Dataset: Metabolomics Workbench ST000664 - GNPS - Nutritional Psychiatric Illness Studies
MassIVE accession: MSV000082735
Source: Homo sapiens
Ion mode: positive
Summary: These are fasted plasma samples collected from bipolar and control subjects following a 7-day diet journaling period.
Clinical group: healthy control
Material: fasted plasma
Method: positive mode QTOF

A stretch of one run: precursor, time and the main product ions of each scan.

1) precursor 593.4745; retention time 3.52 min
Product m/z abundance
195.037     20
231.203     5
277.216     26
278.222     7
280.241     8
295.233     9
309.232     11
343.219     11
399.240     10
399.312     11
404.356     9
540.405     7
558.458     24
575.473     24
576.445     5
576.468     24
576.515     6
593.469     100

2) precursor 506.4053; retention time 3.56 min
Product m/z abundance
57.073      3
100.119     4
113.063     3
131.072     8
187.094     7
195.033     6
249.249     4
267.276     8
312.337     11
341.306     78
355.286     4
359.311     29
359.349     3
396.051     3
397.333     100
471.364     100
489.374     28
506.412     50

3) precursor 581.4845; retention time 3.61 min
Product m/z abundance
59.063      18
116.967     3
195.036     15
223.128     2
327.218     2
447.393     2
461.260     4
461.284     3
485.260     6
521.254     12
521.282     2
521.323     3
527.487     8
545.457     3
545.493     9
563.498     9
563.518     5
581.478     100

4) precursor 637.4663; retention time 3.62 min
Product m/z abundance
59.063      19
195.037     6
397.267     9
443.253     7
443.362     11
457.281     6
515.269     6
525.191     6
547.207     9
577.230     5
577.268     7
577.298     7
577.344     6
577.387     5
581.239     36
601.418     6
628.960     8
637.464     100

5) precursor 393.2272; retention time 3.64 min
Product m/z abundance
57.074      15
59.059      17
113.134     3
149.026     100
150.027     54
151.035     14
168.040     7
181.120     11
195.031     45
195.044     12
217.005     8
273.040     14
286.990     10
306.914     15
332.957     46
357.380     21
376.263     36
393.229     8

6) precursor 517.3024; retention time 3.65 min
Product m/z abundance
323.224     81
341.234     11
397.267     14
455.211     3
457.281     100
458.287     4

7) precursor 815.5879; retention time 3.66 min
Product m/z abundance
323.225     22
323.254     2
341.235     6
397.263     10
415.271     6
457.281     100
621.497     3
663.511     5
663.536     2
681.532     8
755.568     27
815.592     83

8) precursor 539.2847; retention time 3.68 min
Product m/z abundance
213.005     7
381.286     2
405.225     20
479.264     100
539.288     39

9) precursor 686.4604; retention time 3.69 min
Product m/z abundance
219.171     2
219.181     2
279.124     34
310.322     1
323.241     2
335.183     3
335.201     3
341.317     1
356.066     3
415.171     1
445.185     55
501.227     2
501.248     17
501.276     4
557.289     2
557.320     24
669.609     4
686.455     100

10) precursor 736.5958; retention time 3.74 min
Product m/z abundance
245.159     5
267.267     3
323.227     7
341.303     12
342.307     13
343.310     7
359.314     13
360.318     20
361.321     11
376.342     7
377.345     12
378.289     100
378.345     8
378.790     4
415.273     6
557.442     85
557.944     7
736.595     14

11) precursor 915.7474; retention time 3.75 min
Product m/z abundance
378.288     50
378.790     3
557.442     100
557.943     10
736.595     23
737.098     3
855.488     2

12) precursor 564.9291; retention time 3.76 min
Product m/z abundance
95.087      8
95.092      13
145.976     13
195.040     4
238.026     12
336.185     5
338.198     100
341.305     12
356.208     28
371.072     78
385.781     57
412.238     16
430.242     77
430.265     25
486.263     6
504.292     30

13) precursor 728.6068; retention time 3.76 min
Product m/z abundance
207.060     3
237.172     14
280.165     2
289.170     7
370.107     4
370.188     31
370.208     3
370.269     3
370.297     81
370.807     6
397.277     3
399.281     27
457.289     6
473.327     3
549.343     30
549.460     100
549.955     8
711.529     25

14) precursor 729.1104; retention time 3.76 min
Product m/z abundance
207.072     8
370.190     35
370.240     11
370.299     35
370.798     37
371.299     7
399.284     11
400.302     11
455.327     16
549.438     13
549.461     35
549.837     9
549.953     100
729.111     21

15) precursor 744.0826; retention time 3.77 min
Product m/z abundance
158.065     8
338.204     15
338.226     24
341.314     32
383.301     19
385.774     66
412.239     25
430.245     11
441.339     32
442.341     25
443.337     10
486.281     14
504.283     19
564.932     100
708.572     36
708.603     16
708.633     26
744.083     27

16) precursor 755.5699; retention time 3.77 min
Product m/z abundance
323.227     32
341.238     9
397.273     61
415.268     23
489.322     5
576.420     5
663.525     36
681.492     2
681.530     34
695.501     2
753.159     2
755.568     100

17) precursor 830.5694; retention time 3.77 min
Product m/z abundance
184.072     2
338.202     19
341.308     9
356.213     3
412.233     7
430.237     2
430.257     3
454.248     9
472.259     60
678.500     12
696.512     17
697.519     4
734.539     4
752.538     16
770.543     100
772.634     3
830.564     58

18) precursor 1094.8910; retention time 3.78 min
Product m/z abundance
376.341     2
378.290     23
557.442     100
557.940     7
736.594     32
737.094     3
915.754     7

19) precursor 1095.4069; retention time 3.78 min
Product m/z abundance
378.288     29
378.790     13
557.443     100
557.944     96
558.444     5
736.596     23
737.098     37
916.245     9
916.279     2

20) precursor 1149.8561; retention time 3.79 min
Product m/z abundance
433.237     2
663.520     4
681.532     5
755.564     20
791.544     100
1149.854    10

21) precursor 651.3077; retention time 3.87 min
Product m/z abundance
217.016     3
232.983     20
250.996     4
293.005     6
293.214     4
325.031     14
457.292     4
457.323     6
457.372     3
517.255     69
535.274     2
589.243     4
591.294     100
651.313     58

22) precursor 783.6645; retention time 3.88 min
Product m/z abundance
59.063      15
184.077     100
185.080     19
195.037     23
371.068     22
381.291     23
382.291     25
395.084     29
425.223     17
425.281     15
589.414     36
663.514     17
686.525     54
723.212     17
723.444     37
723.495     28
725.408     14
766.638     14

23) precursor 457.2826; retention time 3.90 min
Product m/z abundance
232.983     5
292.998     4
293.038     3
314.972     2
314.983     9
323.225     100
333.005     3
341.233     24
379.247     2
396.987     10
397.256     4
397.266     14
439.276     2
457.285     82

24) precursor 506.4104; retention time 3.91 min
Product m/z abundance
165.090     5
196.035     11
249.261     4
267.265     11
341.303     42
341.326     9
355.293     7
359.318     20
397.332     100
401.262     8
447.215     8
448.232     6
471.366     16
471.394     12
489.367     29
489.397     6
489.443     21
506.417     44

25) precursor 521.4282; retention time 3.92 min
Product m/z abundance
59.068      15
184.073     18
195.035     64
256.987     13
323.217     15
324.224     16
324.234     13
327.217     63
349.374     29
359.320     21
367.379     42
381.289     72
459.249     23
461.259     100
461.283     17
461.299     64
503.414     18
504.413     24

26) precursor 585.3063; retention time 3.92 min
Product m/z abundance
116.970     11
134.981     5
195.036     100
196.044     2
372.062     4
373.068     4
389.234     6
391.074     3
479.311     3
524.972     3
525.320     2
567.087     4
568.462     2
585.305     15

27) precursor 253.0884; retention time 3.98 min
Product m/z abundance
59.063      37
88.937      3
114.953     3
116.968     65
134.978     6
152.989     3
195.036     100
253.089     12

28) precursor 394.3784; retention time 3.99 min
Product m/z abundance
59.063      100
89.059      3
133.090     3
146.874     3
150.028     4
195.038     2
195.123     9
232.984     15
250.994     2
293.003     15
377.165     3
377.326     14
394.380     42

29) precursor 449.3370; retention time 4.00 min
Product m/z abundance
59.063      87
116.969     6
195.034     10
212.947     3
238.949     3
254.999     12
373.059     3
388.990     7
407.255     2
417.324     3
431.010     5
449.333     100

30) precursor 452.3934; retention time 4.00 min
Product m/z abundance
59.062      6
89.059      14
107.086     4
133.084     8
149.023     3
239.147     54
265.188     10
319.264     4
351.143     4
353.328     4
371.366     3
399.349     13
417.372     100
417.412     3
427.155     4
435.314     10
435.373     58
452.394     66

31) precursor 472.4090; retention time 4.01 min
Product m/z abundance
59.062      30
83.087      3
145.975     3
195.039     3
223.076     6
263.234     7
338.207     19
381.290     6
391.404     11
409.443     2
412.039     9
412.241     2
413.299     6
437.405     4
454.381     2
455.353     15
455.431     2
472.405     100

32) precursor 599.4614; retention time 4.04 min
Product m/z abundance
195.037     2
301.216     4
303.229     2
319.226     5
321.240     20
465.172     2
479.266     3
510.473     2
528.481     8
537.206     3
539.196     2
539.271     2
546.497     14
564.509     9
582.432     1
582.513     11
590.878     1
599.465     100

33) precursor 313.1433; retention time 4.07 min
Product m/z abundance
59.062      4
91.056      52
91.068      9
118.088     4
119.084     3
119.094     5
149.024     100
205.085     17
205.104     7
295.196     6

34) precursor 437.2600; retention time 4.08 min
Product m/z abundance
59.064      42
100.114     5
256.965     100
272.256     7
274.974     43
281.180     4
304.893     12
314.990     12
316.981     20
317.018     28
377.070     9
384.324     20

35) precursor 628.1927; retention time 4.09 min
Product m/z abundance
73.053      5
207.033     9
223.064     26
266.997     23
281.052     16
281.074     6
297.081     12
341.018     19
355.070     98
371.100     100
429.075     4
429.096     13
445.120     29
474.200     4
593.144     8
611.167     8
611.302     8
628.193     52

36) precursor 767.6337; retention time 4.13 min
Product m/z abundance
117.091     4
175.131     9
233.173     6
291.224     5
349.258     3
483.351     100
750.607     38
767.635     58

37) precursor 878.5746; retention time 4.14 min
Product m/z abundance
415.171     9
471.245     12
527.293     10
527.317     7
563.244     6
583.376     5
637.281     7
675.365     9
693.364     13
731.424     4
731.437     4
749.375     3
749.401     5
749.437     9
787.453     3
805.485     7
816.346     6
878.575     100

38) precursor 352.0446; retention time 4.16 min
Product m/z abundance
59.064      8
128.950     8
146.867     8
146.875     39
148.887     68
195.043     19
229.927     21
229.940     5
232.973     48
232.987     82
250.994     60
292.024     6
292.985     18
292.997     27
293.013     100
311.015     18
334.266     25
335.280     32

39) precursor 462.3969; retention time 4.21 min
Product m/z abundance
165.088     11
189.094     6
203.107     7
341.008     7
341.022     16
403.364     7
415.349     4
420.368     6
427.316     5
427.341     8
429.090     21
444.382     87
445.110     7
445.130     15
445.362     15
445.385     14
447.239     4
462.395     100

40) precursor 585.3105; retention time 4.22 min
Product m/z abundance
116.968     9
134.978     2
195.036     100
196.042     3
287.257     2
371.103     3
372.064     2
372.246     3
373.063     9
423.306     3
447.362     3
479.259     4
524.983     5
567.426     3
585.311     17

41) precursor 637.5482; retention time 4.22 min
Product m/z abundance
59.064      20
195.041     5
401.173     2
401.234     2
495.209     2
513.316     1
525.197     4
538.316     4
575.243     10
575.285     6
577.199     3
577.248     2
581.232     13
581.275     5
601.393     3
620.277     22
620.296     15
637.545     100

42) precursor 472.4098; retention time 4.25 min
Product m/z abundance
59.062      42
100.113     2
213.220     1
338.236     7
472.413     100

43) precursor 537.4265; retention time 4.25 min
Product m/z abundance
59.063      42
195.045     11
239.006     2
281.044     4
326.340     1
433.035     3
476.982     6
477.279     4
477.322     15
537.423     100

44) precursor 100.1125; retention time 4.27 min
Product m/z abundance
53.041      4
55.058      100
83.088      79
100.115     62

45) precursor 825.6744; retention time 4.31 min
Product m/z abundance
117.090     4
175.132     9
233.174     7
291.221     4
349.259     3
541.392     100
808.648     32
825.671     70

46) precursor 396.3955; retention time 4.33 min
Product m/z abundance
57.072      6
59.063      17
71.088      8
101.062     13
113.130     6
149.023     100
232.984     6
249.072     5
249.087     6
261.159     9
277.025     5
295.191     4
309.046     11
336.073     5
379.211     40
379.260     4
379.344     12
396.391     16

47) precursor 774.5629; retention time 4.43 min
Product m/z abundance
184.072     22
756.554     69
774.556     100

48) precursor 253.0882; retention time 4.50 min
Product m/z abundance
59.063      40
88.937      3
114.952     3
116.968     75
134.979     7
152.989     2
195.036     100
253.088     10

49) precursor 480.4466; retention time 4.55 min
Product m/z abundance
223.061     23
281.048     56
299.060     23
355.062     24
357.064     52
360.299     25
371.104     28
373.106     25
376.282     20
420.320     40
420.336     100
439.276     21
439.293     27
445.367     42
445.394     38
462.379     19
463.378     57
463.406     27

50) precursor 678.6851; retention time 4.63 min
Product m/z abundance
150.135     2
297.309     2
304.307     10
305.315     5
321.312     3
322.317     7
323.322     12
324.325     4
338.343     41
339.344     96
340.348     100
341.095     12
341.352     51
678.685     87

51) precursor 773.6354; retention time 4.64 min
Product m/z abundance
184.072     6
376.289     15
394.293     2
419.311     2
436.308     100
773.643     60

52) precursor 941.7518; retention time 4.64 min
Product m/z abundance
117.091     3
175.132     7
233.175     6
291.219     4
349.258     3
407.297     3
465.341     2
657.475     100
924.699     6
924.729     19
941.758     82

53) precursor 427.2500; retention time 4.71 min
Product m/z abundance
164.985     13
165.104     1
176.990     2
179.001     18
180.981     4
192.980     1
194.997     8
196.979     1
217.020     3
232.991     2
247.064     9
261.076     5
263.057     2
324.921     1
329.134     1
329.145     1
344.980     1
427.248     100

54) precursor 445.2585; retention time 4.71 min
Product m/z abundance
59.063      25
100.111     4
125.135     4
164.985     8
165.090     10
167.064     6
179.001     8
179.014     3
180.978     7
195.038     3
197.130     5
238.995     4
247.057     20
251.066     4
253.087     4
385.212     5
427.249     100
427.351     10

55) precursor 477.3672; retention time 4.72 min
Product m/z abundance
59.064      34
59.079      5
151.129     3
195.039     20
223.051     13
283.114     7
417.171     29
445.366     10
477.366     100

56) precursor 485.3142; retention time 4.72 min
Product m/z abundance
195.040     2
351.256     100
369.259     17
425.286     12
453.320     3
468.384     5
485.313     86

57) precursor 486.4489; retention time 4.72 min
Product m/z abundance
83.090      5
100.112     19
143.073     2
351.254     32
352.261     100
352.296     8
369.256     14
370.272     7
426.295     29
451.359     6
486.447     54

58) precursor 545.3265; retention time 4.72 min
Product m/z abundance
100.115     2
351.257     56
352.274     4
369.265     10
409.225     4
425.276     3
425.301     5
483.244     6
485.317     100
527.372     3

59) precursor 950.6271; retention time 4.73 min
Product m/z abundance
259.168     20
471.230     1
543.294     6
599.360     5
621.310     2
691.349     6
709.355     11
747.386     2
747.410     3
765.418     14
803.459     6
821.481     10
841.502     2
859.525     6
877.533     2
897.586     1
915.596     3
950.627     100

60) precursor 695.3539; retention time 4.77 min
Product m/z abundance
223.057     3
254.248     3
271.201     3
279.114     3
433.149     3
453.107     4
453.134     4
501.065     2
509.173     11
509.198     4
512.435     5
565.243     3
579.522     9
580.535     100
621.303     6
622.314     16
636.420     3
678.508     4
